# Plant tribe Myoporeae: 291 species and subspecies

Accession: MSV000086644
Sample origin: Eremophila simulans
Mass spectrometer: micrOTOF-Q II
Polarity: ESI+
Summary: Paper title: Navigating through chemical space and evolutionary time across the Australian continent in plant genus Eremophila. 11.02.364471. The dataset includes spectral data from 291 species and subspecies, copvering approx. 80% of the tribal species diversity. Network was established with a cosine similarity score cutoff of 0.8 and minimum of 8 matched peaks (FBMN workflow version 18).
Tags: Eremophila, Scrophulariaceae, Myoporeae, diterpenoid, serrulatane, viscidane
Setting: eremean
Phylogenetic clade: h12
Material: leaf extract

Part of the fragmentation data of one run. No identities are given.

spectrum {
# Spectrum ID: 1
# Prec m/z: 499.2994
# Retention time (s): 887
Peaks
peak 177.0540 I=100
peak 178.0535 I=18
peak 133.1003 I=12
peak 287.2440 I=9
peak 269.2245 I=9
peak 185.1271 I=8
peak 145.0278 I=8
peak 173.1327 I=7
peak 195.0850 I=6
peak 428.3153 I=5
peak 91.0561 I=5
peak 159.1171 I=5
peak 257.2224 I=5
peak 109.0979 I=5
peak 175.1445 I=5
peak 189.1574 I=4
peak 273.2056 I=4
peak 275.2357 I=4
}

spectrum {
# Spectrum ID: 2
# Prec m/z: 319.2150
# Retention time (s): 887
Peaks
peak 133.1008 I=100
peak 159.1164 I=31
peak 91.0546 I=28
peak 131.0857 I=27
peak 145.1000 I=23
peak 81.0710 I=23
peak 161.1315 I=23
peak 301.2098 I=22
peak 105.0703 I=20
peak 107.0864 I=20
peak 119.0877 I=20
peak 134.1078 I=18
peak 147.1128 I=18
peak 135.1163 I=18
peak 93.0697 I=18
peak 185.1296 I=18
peak 203.1417 I=17
peak 177.1255 I=16
peak 199.1504 I=15
peak 143.0857 I=15
peak 273.2251 I=14
peak 95.0858 I=14
peak 283.2045 I=14
peak 149.1322 I=13
peak 160.1234 I=13
peak 109.1016 I=11
peak 173.1230 I=11
peak 171.1131 I=10
}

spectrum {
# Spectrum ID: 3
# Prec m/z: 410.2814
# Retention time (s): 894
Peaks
peak 215.1808 I=100
peak 133.1010 I=53
peak 216.1834 I=23
peak 297.2185 I=20
peak 315.2309 I=16
peak 213.1599 I=13
peak 145.1023 I=13
peak 119.0861 I=9
peak 107.0898 I=8
peak 95.0873 I=8
peak 81.0702 I=8
peak 298.2343 I=8
peak 187.1435 I=7
peak 147.1181 I=7
peak 131.0875 I=6
peak 121.1034 I=6
peak 132.0940 I=6
peak 113.0620 I=5
peak 95.1154 I=5
peak 352.1372 I=5
peak 241.1523 I=5
peak 63.0537 I=5
peak 80.0767 I=5
peak 49.0285 I=5
peak 109.0999 I=5
peak 105.0671 I=5
peak 131.8956 I=5
peak 159.1219 I=5
}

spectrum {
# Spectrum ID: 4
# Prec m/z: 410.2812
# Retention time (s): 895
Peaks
peak 215.1778 I=100
peak 133.1013 I=31
peak 297.2166 I=19
peak 216.1813 I=16
peak 159.1165 I=12
peak 105.0701 I=11
peak 107.0848 I=11
peak 315.2339 I=11
peak 121.0978 I=8
peak 187.1448 I=7
peak 113.0608 I=7
peak 131.0869 I=7
peak 145.1051 I=7
peak 134.1079 I=6
peak 119.0862 I=6
peak 213.1636 I=5
peak 81.0699 I=5
peak 171.1174 I=4
peak 245.1936 I=4
peak 316.2404 I=4
peak 165.1031 I=4
peak 190.1229 I=4
peak 135.1159 I=4
peak 261.1395 I=4
peak 95.0842 I=3
}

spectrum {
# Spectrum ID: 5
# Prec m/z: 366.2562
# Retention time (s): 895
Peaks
peak 271.2036 I=100
peak 133.1030 I=43
peak 253.1934 I=42
peak 213.1645 I=36
peak 187.1497 I=21
peak 272.2114 I=19
peak 159.1192 I=16
peak 131.0850 I=15
peak 214.1634 I=14
peak 197.1315 I=13
peak 227.1798 I=12
peak 171.1144 I=10
peak 145.0966 I=9
peak 254.1932 I=9
peak 85.0626 I=9
peak 95.0849 I=9
peak 81.0694 I=8
peak 185.1356 I=8
peak 125.1029 I=8
peak 211.1481 I=8
peak 229.1974 I=7
peak 157.0960 I=7
peak 109.0972 I=7
peak 169.0986 I=6
peak 177.1347 I=6
peak 201.1637 I=6
peak 121.1032 I=6
peak 255.2056 I=6
}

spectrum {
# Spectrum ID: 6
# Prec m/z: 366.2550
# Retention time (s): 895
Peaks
peak 271.2056 I=100
peak 133.1011 I=62
peak 213.1639 I=56
peak 253.1922 I=47
peak 187.1457 I=46
peak 272.2046 I=26
peak 131.0844 I=21
peak 254.1952 I=20
peak 95.0853 I=16
peak 227.1764 I=15
peak 109.0633 I=15
peak 145.0983 I=12
peak 159.1126 I=12
peak 171.1306 I=10
peak 129.0695 I=10
peak 147.1170 I=10
peak 117.0702 I=10
peak 107.0837 I=10
peak 275.1948 I=10
peak 197.1307 I=9
peak 229.2048 I=9
peak 81.0680 I=9
peak 198.1361 I=8
peak 143.0814 I=8
peak 183.1219 I=8
peak 243.1858 I=7
peak 105.0721 I=7
peak 214.1611 I=7
}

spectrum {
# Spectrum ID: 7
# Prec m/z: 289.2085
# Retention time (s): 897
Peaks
peak 159.1186 I=100
peak 133.1000 I=29
peak 173.1298 I=28
peak 105.0720 I=27
peak 243.1790 I=25
peak 215.1786 I=22
peak 95.0860 I=22
peak 119.0866 I=15
peak 160.1220 I=15
peak 219.1409 I=14
peak 145.1065 I=14
peak 69.0705 I=13
peak 115.0755 I=13
peak 131.0829 I=13
peak 81.0702 I=12
peak 185.1292 I=12
peak 174.1385 I=11
peak 147.1170 I=10
peak 189.1616 I=10
peak 93.0710 I=9
peak 135.0841 I=9
peak 109.1002 I=8
peak 135.1209 I=7
peak 183.1734 I=7
peak 107.0856 I=7
peak 121.1073 I=7
peak 175.1495 I=6
peak 91.0574 I=6
}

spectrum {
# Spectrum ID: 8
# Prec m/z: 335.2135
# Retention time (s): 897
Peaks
peak 289.2163 I=100
peak 243.1740 I=74
peak 215.1786 I=33
peak 159.1182 I=24
peak 133.1006 I=16
peak 173.1297 I=12
peak 290.2176 I=12
peak 244.2052 I=10
peak 109.1189 I=10
peak 91.0545 I=9
peak 119.0854 I=8
peak 244.1717 I=8
peak 185.1316 I=8
peak 115.0768 I=8
peak 271.2052 I=7
peak 216.1838 I=7
peak 95.0853 I=7
peak 109.0989 I=7
peak 160.1208 I=6
peak 290.2843 I=6
peak 174.1413 I=6
peak 201.1285 I=6
peak 219.1362 I=6
peak 143.0828 I=6
peak 229.1596 I=6
peak 131.0865 I=5
peak 107.0850 I=5
peak 147.1176 I=5
}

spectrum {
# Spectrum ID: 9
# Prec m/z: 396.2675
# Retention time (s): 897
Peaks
peak 301.2140 I=100
peak 303.2300 I=74
peak 133.1033 I=51
peak 302.2255 I=27
peak 257.1840 I=16
peak 283.1991 I=16
peak 304.2255 I=14
peak 187.1476 I=14
peak 199.1427 I=13
peak 285.2288 I=12
peak 275.2358 I=10
peak 131.0863 I=10
peak 167.0948 I=10
peak 99.0835 I=10
peak 95.0879 I=9
peak 227.1793 I=9
peak 107.1040 I=9
peak 145.0998 I=9
peak 135.1164 I=9
peak 147.1148 I=9
peak 93.0662 I=9
peak 257.2401 I=9
peak 151.1047 I=8
peak 217.1233 I=7
peak 229.1924 I=7
peak 247.2016 I=7
peak 183.1087 I=7
peak 225.1685 I=7
}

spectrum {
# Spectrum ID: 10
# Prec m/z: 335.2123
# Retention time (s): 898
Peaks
peak 289.2153 I=100
peak 243.1726 I=68
peak 215.1793 I=45
peak 159.1163 I=43
peak 290.2188 I=23
peak 244.1740 I=17
peak 133.1037 I=15
peak 81.0702 I=9
peak 95.0863 I=9
peak 219.1370 I=9
peak 105.0684 I=9
peak 173.1293 I=9
peak 299.2085 I=8
peak 115.0767 I=7
peak 135.1218 I=7
peak 271.2108 I=7
peak 160.1170 I=6
peak 216.1801 I=6
peak 111.0831 I=6
peak 301.2129 I=6
peak 149.1313 I=6
peak 119.0813 I=5
peak 233.1513 I=5
peak 147.1139 I=5
peak 168.1246 I=5
peak 139.1088 I=5
peak 282.1810 I=5
peak 107.0870 I=5
}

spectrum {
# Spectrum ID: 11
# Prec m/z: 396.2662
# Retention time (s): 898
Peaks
peak 301.2152 I=100
peak 303.2314 I=55
peak 133.1011 I=53
peak 302.2226 I=25
peak 283.2037 I=18
peak 187.1451 I=13
peak 285.2225 I=12
peak 257.1951 I=12
peak 299.1984 I=11
peak 265.1980 I=11
peak 275.2368 I=10
peak 81.0688 I=9
peak 105.0730 I=9
peak 107.0865 I=8
peak 123.1132 I=8
peak 134.1021 I=8
peak 145.1016 I=8
peak 95.0859 I=7
peak 131.0837 I=7
peak 363.2442 I=7
peak 193.1199 I=6
peak 229.1862 I=6
peak 245.1528 I=6
peak 159.1200 I=6
peak 109.0999 I=6
peak 227.1802 I=6
peak 201.1648 I=6
peak 93.0651 I=5
}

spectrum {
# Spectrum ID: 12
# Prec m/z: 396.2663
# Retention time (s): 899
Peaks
peak 301.2153 I=100
peak 303.2290 I=33
peak 133.1033 I=28
peak 302.2200 I=22
peak 283.2078 I=15
peak 187.1484 I=8
peak 275.2354 I=7
peak 227.1806 I=6
peak 255.2135 I=6
peak 159.1143 I=6
peak 257.1911 I=5
peak 245.1477 I=5
peak 189.1644 I=4
peak 201.1622 I=4
peak 145.1011 I=4
peak 131.0839 I=4
peak 105.0687 I=4
peak 134.1050 I=4
peak 285.2238 I=4
peak 299.2045 I=4
peak 225.1613 I=4
peak 207.1308 I=3
peak 213.1273 I=3
peak 229.1932 I=3
peak 119.0879 I=3
peak 199.1424 I=3
peak 95.0851 I=3
peak 205.1382 I=3
}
